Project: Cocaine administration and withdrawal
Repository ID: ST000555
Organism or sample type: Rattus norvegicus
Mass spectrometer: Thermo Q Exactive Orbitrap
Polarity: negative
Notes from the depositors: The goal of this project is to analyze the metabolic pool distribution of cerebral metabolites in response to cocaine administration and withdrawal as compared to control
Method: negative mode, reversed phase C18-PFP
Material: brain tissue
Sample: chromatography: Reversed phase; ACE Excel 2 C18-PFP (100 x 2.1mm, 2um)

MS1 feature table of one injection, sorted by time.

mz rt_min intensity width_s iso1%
985.2 2.87 7.2e3 3 -
841.0 2.88 3.9e4 2 51
336.1 2.88 3.8e4 2 21
748.7 2.88 2.6e4 3 -
642.0 2.88 1.6e4 3 55
918.7 2.88 1.4e4 3 67
423.2 2.88 1.2e4 3 -
330.2 2.88 1.1e4 3 -
908.3 2.88 1.1e4 3 39
980.7 2.88 1.0e4 3 -
644.0 2.88 1.0e4 2 -
845.0 2.88 9.9e3 4 -
662.1 2.88 9.7e3 2 66
424.1 2.88 9.5e3 3 -
497.0 2.88 9.0e3 3 -
354.2 2.88 8.4e3 4 -
637.9 2.88 8.3e3 3 -
436.8 2.88 7.2e3 4 -
312.3 2.88 7.1e3 2 -
494.2 2.88 7.0e3 3 -
549.1 2.88 6.9e3 4 -
281.4 2.88 6.9e3 4 -
227.2 2.88 6.8e3 3 -
751.9 2.88 6.7e3 3 -
851.9 2.88 6.7e3 2 -
994.0 2.88 6.1e3 4 -
586.2 2.88 6.0e3 4 -
332.2 2.88 5.7e3 2 -
657.9 2.88 5.7e3 4 -
855.5 2.88 5.6e3 3 -
972.8 2.88 5.6e3 6 -
883.2 2.88 5.5e3 2 -
622.2 2.89 3.2e4 2 33
183.1 2.89 3.0e4 2 -
328.3 2.89 2.7e4 2 24
639.9 2.89 2.2e4 3 49
749.8 2.89 2.1e4 2 -
859.1 2.89 2.1e4 3 76
838.9 2.89 1.8e4 2 -
430.2 2.89 1.4e4 2 30
870.2 2.89 1.2e4 1 -
786.1 2.89 1.0e4 4 -
960.6 2.89 1.0e4 3 -
429.2 2.89 9.9e3 2 -
624.2 2.89 9.7e3 2 37
949.2 2.89 9.2e3 3 -
880.8 2.89 9.0e3 3 -
519.2 2.89 9.0e3 2 -
862.8 2.89 8.3e3 2 -
945.6 2.89 8.0e3 4 -
938.8 2.89 7.6e3 5 -
986.0 2.89 7.4e3 4 69
355.2 2.89 7.2e3 3 29
954.8 2.89 7.1e3 4 -
857.3 2.89 7.1e3 3 -
556.2 2.89 7.0e3 2 -
884.3 2.89 6.9e3 3 -
984.7 2.89 6.7e3 3 -
796.3 2.89 6.5e3 3 -
728.3 2.89 6.3e3 4 -
468.3 2.89 6.1e3 2 -
906.0 2.89 6.0e3 3 -
801.2 2.89 5.7e3 4 -
234.1 2.89 5.5e3 2 -
428.2 2.89 1.8e4 4 -
840.1 2.89 1.7e4 3 -
692.1 2.89 1.6e4 2 16
554.0 2.89 1.0e4 2 -
437.2 2.89 9.3e3 3 -
635.9 2.89 9.2e3 3 -
654.2 2.89 9.1e3 2 -
916.9 2.89 8.9e3 4 -
850.2 2.89 8.7e3 3 62
518.1 2.89 8.6e3 4 -
258.1 2.89 8.3e3 3 -
977.0 2.89 8.3e3 2 -
241.2 2.89 7.6e3 3 -
964.5 2.89 7.4e3 2 -
385.3 2.89 6.3e3 4 -
895.9 2.89 6.2e3 4 -
257.2 2.89 6.2e3 4 -
765.3 2.89 6.0e3 8 -
909.9 2.89 5.9e3 5 -
892.0 2.89 5.9e3 2 -
447.2 2.89 5.8e3 4 -
552.9 2.89 5.7e3 3 -
474.3 2.90 2.6e4 3 33
479.2 2.90 2.0e4 2 18
583.1 2.90 2.0e4 3 -
750.8 2.90 1.7e4 3 -
302.2 2.90 1.7e4 2 17
894.0 2.90 1.1e4 2 -
804.1 2.90 1.1e4 2 -
439.1 2.90 1.1e4 3 -
636.6 2.90 1.0e4 4 -
446.1 2.90 8.0e3 4 -
802.0 2.90 6.7e3 2 -
660.1 2.90 6.6e3 4 -
879.2 2.90 6.6e3 4 -
984.2 2.90 6.5e3 3 -
637.1 2.90 6.4e3 2 -
614.3 2.90 6.3e3 3 -
578.2 2.90 6.1e3 5 -
738.1 2.91 3.4e4 2 46
581.1 2.91 2.6e4 2 32
438.3 2.91 1.7e4 2 -
443.9 2.91 1.6e4 3 -
956.9 2.91 1.4e4 4 61
383.2 2.91 1.2e4 3 -
585.3 2.91 1.0e4 4 -
445.2 2.91 9.1e3 2 -
282.1 2.91 8.6e3 2 -
965.8 2.91 8.1e3 3 -
968.0 2.91 7.6e3 2 50
942.7 2.91 7.2e3 5 -
829.0 2.91 5.8e3 4 -
371.1 2.92 3.8e4 2 24
605.3 2.92 1.7e4 5 -
923.4 2.92 1.6e4 3 -
783.2 2.92 1.5e4 2 68
272.1 2.92 1.4e4 4 25
922.4 2.92 1.3e4 2 -
920.0 2.92 9.1e3 2 77
932.4 2.92 8.3e3 2 -
956.5 2.92 6.6e3 2 -
799.0 2.92 6.2e3 8 -
607.9 2.92 2.8e4 2 32
991.0 2.92 1.7e4 3 88
491.1 2.92 1.6e4 1 -
731.9 2.92 1.4e4 3 74
728.9 2.92 6.6e3 3 -
270.1 2.93 2.8e4 5 24
628.1 2.93 7.0e3 3 -
990.2 2.93 6.7e3 2 -
745.2 2.94 3.9e4 4 35
720.3 2.94 2.5e4 5 -
660.7 2.94 1.1e4 3 -
729.3 2.94 6.4e3 4 69
835.0 2.94 5.7e3 6 -
943.6 2.94 5.5e3 5 -
767.0 2.95 8.7e3 3 49
748.3 2.95 8.4e3 4 -
458.1 2.95 8.3e3 4 -
981.8 2.95 7.7e3 2 -
910.9 2.95 7.2e3 6 82
384.1 2.95 6.5e3 7 -
601.7 2.95 6.1e3 4 -
764.8 2.96 1.2e4 2 44
460.0 2.96 5.9e3 5 -
382.0 2.96 1.9e4 4 -
786.0 2.96 7.7e3 4 60
733.5 2.97 1.8e4 2 -
666.9 2.97 6.4e3 2 45
642.4 2.98 9.9e3 2 -
758.0 2.98 8.0e3 5 -
788.0 2.98 7.1e3 5 -
737.9 2.98 2.8e4 2 33
735.2 2.98 1.6e4 2 -
760.2 2.98 1.1e4 3 43
759.2 2.98 1.0e4 3 -
964.8 2.98 7.4e3 3 -
773.1 2.99 3.7e4 2 44
705.4 2.99 3.5e4 4 -
892.8 2.99 2.2e4 2 43
287.1 2.99 2.1e4 2 11
271.1 2.99 1.4e4 2 -
242.2 2.99 7.7e3 6 -
557.2 2.99 7.7e3 3 -
668.6 2.99 5.9e3 3 -
775.3 3.00 2.0e4 2 45
770.4 3.00 1.8e4 3 48
241.2 3.00 1.7e4 2 -
338.3 3.00 7.6e3 3 -
411.1 3.00 5.9e3 4 -
726.0 3.01 3.2e4 2 43
377.2 3.01 2.3e4 2 26
528.3 3.01 1.5e4 2 24
397.2 3.01 1.4e4 3 40
795.0 3.01 9.3e3 4 -
934.3 3.01 7.6e3 3 90
848.3 3.01 6.8e3 3 -
849.9 3.01 5.8e3 4 -
872.0 3.01 5.7e3 4 -
253.1 3.02 1.7e4 2 -
837.4 3.02 1.0e4 2 48
471.3 3.02 9.0e3 2 -
374.2 3.02 8.5e3 2 -
937.0 3.02 8.4e3 2 -
767.3 3.02 6.5e3 3 -
481.0 3.02 6.2e3 6 -
472.2 3.02 5.9e3 3 -
826.9 3.02 1.2e4 3 -
465.2 3.02 1.2e4 2 31
937.9 3.02 8.0e3 2 -
814.2 3.02 7.7e3 3 33
921.2 3.03 2.7e4 1 68
803.2 3.03 2.3e4 2 -
961.2 3.03 1.0e4 2 -
713.4 3.03 8.8e3 2 -
932.2 3.03 8.0e3 2 47
888.1 3.03 6.0e3 3 -
504.3 3.03 5.7e3 2 -
989.1 3.03 5.7e3 2 -
507.3 3.04 8.9e3 3 -
827.3 3.04 7.4e3 4 53
972.3 3.04 7.4e3 5 44
373.0 3.05 2.1e4 3 -
241.1 3.05 1.4e4 2 -
827.8 3.05 6.0e3 5 -
314.2 3.05 5.5e3 2 -
283.1 3.06 3.3e4 2 21
638.8 3.06 9.0e3 2 57
880.0 3.07 8.7e3 3 62
224.0 3.07 8.1e3 2 -
348.9 3.07 6.7e3 2 -
439.2 3.07 5.7e3 4 45
286.2 3.07 5.6e3 2 -
981.2 3.07 2.1e4 3 48
992.1 3.07 1.0e4 2 -
471.3 3.07 8.5e3 3 -
442.2 3.07 7.5e3 2 30
558.2 3.07 6.9e3 4 -
943.9 3.07 5.8e3 3 -
988.7 3.08 1.3e4 2 52
558.8 3.08 1.2e4 2 -
944.3 3.09 5.9e3 3 66
472.2 3.10 9.8e3 3 -
739.3 3.11 1.5e4 2 33
773.3 3.11 1.0e4 3 -
778.1 3.11 7.9e3 3 63
770.0 3.11 6.0e3 9 -
225.1 3.11 1.5e4 3 -
793.8 3.11 1.0e4 1 74
312.2 3.11 9.6e3 2 24
468.8 3.11 7.1e3 1 -
802.7 3.11 6.7e3 4 -
627.2 3.11 6.6e3 4 -
861.3 3.11 6.5e3 3 67
647.3 3.11 6.3e3 3 -
897.6 3.11 6.1e3 3 -
385.2 3.11 6.1e3 5 -
589.0 3.11 5.8e3 1 -
998.7 3.12 3.8e4 2 40
507.0 3.12 3.5e4 3 36
619.4 3.12 3.0e4 6 34
752.0 3.12 2.5e4 3 65
996.7 3.12 2.0e4 2 -
627.9 3.12 1.9e4 1 53
629.9 3.12 1.9e4 2 56
775.8 3.12 1.8e4 3 -
756.0 3.12 1.7e4 3 37
771.9 3.12 1.4e4 5 -
750.0 3.12 1.2e4 2 77
995.5 3.12 9.2e3 3 -
818.7 3.12 9.2e3 2 27
300.1 3.12 8.8e3 2 -
777.8 3.12 7.9e3 3 62
962.4 3.12 7.1e3 4 -
792.0 3.12 6.9e3 4 -
414.1 3.12 6.5e3 5 -
803.1 3.12 6.5e3 4 -
692.6 3.12 6.5e3 5 -
895.0 3.12 6.3e3 2 -
884.1 3.12 6.3e3 4 58
873.9 3.12 6.1e3 3 -
788.9 3.12 5.5e3 5 -
229.2 3.13 2.8e4 3 -
773.8 3.13 2.7e4 3 26
235.2 3.13 9.7e3 2 -
527.0 3.13 8.3e3 5 -
448.2 3.13 8.3e3 2 33
792.8 3.13 7.6e3 3 -
632.9 3.13 6.8e3 5 42
979.4 3.13 6.3e3 4 -
369.2 3.13 6.1e3 2 -
961.7 3.13 5.9e3 10 -
667.3 3.13 5.5e3 5 -
846.2 3.13 2.2e4 4 30
325.9 3.13 1.0e4 4 -
642.4 3.13 7.9e3 2 -
803.8 3.13 6.6e3 4 -
328.0 3.13 6.0e3 6 -
330.2 3.13 5.7e3 4 -
846.8 3.14 1.5e4 3 -
846.0 3.14 1.3e4 5 -
801.5 3.14 7.5e3 4 -
858.5 3.15 1.6e4 3 33
859.0 3.15 1.3e4 3 -
994.7 3.15 7.5e3 5 74
869.6 3.15 6.6e3 3 -
960.5 3.15 5.5e3 5 -
605.1 3.18 8.4e3 3 47
223.2 3.18 5.9e3 3 -
784.0 3.18 6.0e3 3 70
984.0 3.18 5.8e3 7 -
891.6 3.19 7.8e3 4 -
431.3 3.19 7.5e3 2 -
354.2 3.19 7.1e3 4 -
882.8 3.19 6.9e3 5 -
931.1 3.19 6.0e3 7 -
723.0 3.19 5.9e3 3 -
879.7 3.20 2.6e4 2 44
908.1 3.20 2.0e4 3 49
890.7 3.20 7.6e3 3 -
285.2 3.21 7.5e3 3 -
158.1 3.21 7.3e3 3 -
739.8 3.21 6.6e3 3 -
826.8 3.22 1.1e4 3 -
974.5 3.22 5.7e3 4 -
505.3 3.22 5.6e3 2 -
411.2 3.22 6.0e3 2 -
988.2 3.23 7.4e3 2 -
488.3 3.23 6.8e3 3 39
376.1 3.24 6.6e3 2 -
938.7 3.24 6.2e3 3 -
951.5 3.24 5.8e3 7 -
391.2 3.26 1.0e4 5 33
320.0 3.26 8.0e3 4 -
985.4 3.26 6.2e3 7 -
552.3 3.26 5.9e3 3 -
403.2 3.26 5.8e3 2 35
988.8 3.26 5.8e3 2 -
675.1 3.26 1.1e4 3 56
359.2 3.26 9.5e3 2 -
941.3 3.26 5.8e3 5 -
770.5 3.26 5.7e3 3 51
942.4 3.27 6.6e3 6 -
931.7 3.28 1.5e4 4 27
943.3 3.28 1.2e4 4 67
800.8 3.28 1.2e4 3 -
390.3 3.28 7.0e3 3 -
801.3 3.29 2.5e4 3 21
932.2 3.29 9.4e3 4 51
812.1 3.29 7.8e3 2 33
954.5 3.29 6.3e3 2 -
807.1 3.29 5.9e3 2 -
953.7 3.29 5.8e3 3 -
375.2 3.29 5.8e3 3 -
341.1 3.29 5.7e3 4 -
197.0 3.30 9.2e3 3 -
844.7 3.30 5.8e3 3 -
322.2 3.30 5.7e3 2 -
787.2 3.31 6.5e3 4 69
476.2 3.32 1.1e4 3 45
243.2 3.32 8.8e3 3 -
981.0 3.32 6.8e3 3 -
958.3 3.32 6.1e3 11 85
240.1 3.33 7.5e3 2 -
947.1 3.33 6.4e3 3 -
862.1 3.34 1.4e4 3 -
873.9 3.35 7.8e3 2 -
873.1 3.35 7.2e3 2 -
986.8 3.35 6.5e3 4 78
304.1 3.35 1.7e4 2 -
405.3 3.35 9.1e3 3 34
326.2 3.35 7.1e3 2 -
995.0 3.35 5.5e3 3 -
350.2 3.36 2.0e4 2 31
689.0 3.36 6.3e3 3 52
553.2 3.36 5.6e3 4 -
314.3 3.36 5.5e3 3 36
867.8 3.37 7.6e3 3 83
929.8 3.38 1.9e4 4 -
633.4 3.38 1.1e4 4 -
292.2 3.38 1.0e4 2 25
213.1 3.38 8.5e3 3 -
431.2 3.39 1.8e4 2 -
930.3 3.39 1.8e4 6 -
796.7 3.39 1.5e4 3 -
460.3 3.39 1.0e4 2 35
945.8 3.39 7.4e3 4 -
597.4 3.39 6.1e3 4 -
935.2 3.39 3.6e4 4 -
930.6 3.39 2.1e4 3 66
999.0 3.39 7.6e3 2 -
322.2 3.40 8.7e3 2 -
965.9 3.40 6.5e3 3 -
932.1 3.41 3.0e4 3 37
605.1 3.41 8.0e3 3 59
488.2 3.41 7.6e3 2 42
978.2 3.41 6.1e3 8 -
943.7 3.41 5.7e3 3 -
932.6 3.42 1.8e4 4 -
815.4 3.42 1.0e4 2 41
977.7 3.42 6.6e3 3 70
368.2 3.42 5.8e3 2 -
281.2 3.43 2.4e4 2 13
787.8 3.43 1.0e4 3 24
887.2 3.43 8.3e3 3 60
819.5 3.43 7.9e3 1 -
201.1 3.43 6.5e3 2 -
997.1 3.43 1.1e4 3 -
324.3 3.43 1.0e4 2 30
783.2 3.43 8.5e3 2 -
752.3 3.44 9.2e3 4 33
774.0 3.44 9.0e3 2 -
966.8 3.44 5.9e3 5 -
896.6 3.45 2.2e4 3 -
993.8 3.45 2.0e4 2 -
938.8 3.45 1.1e4 5 59
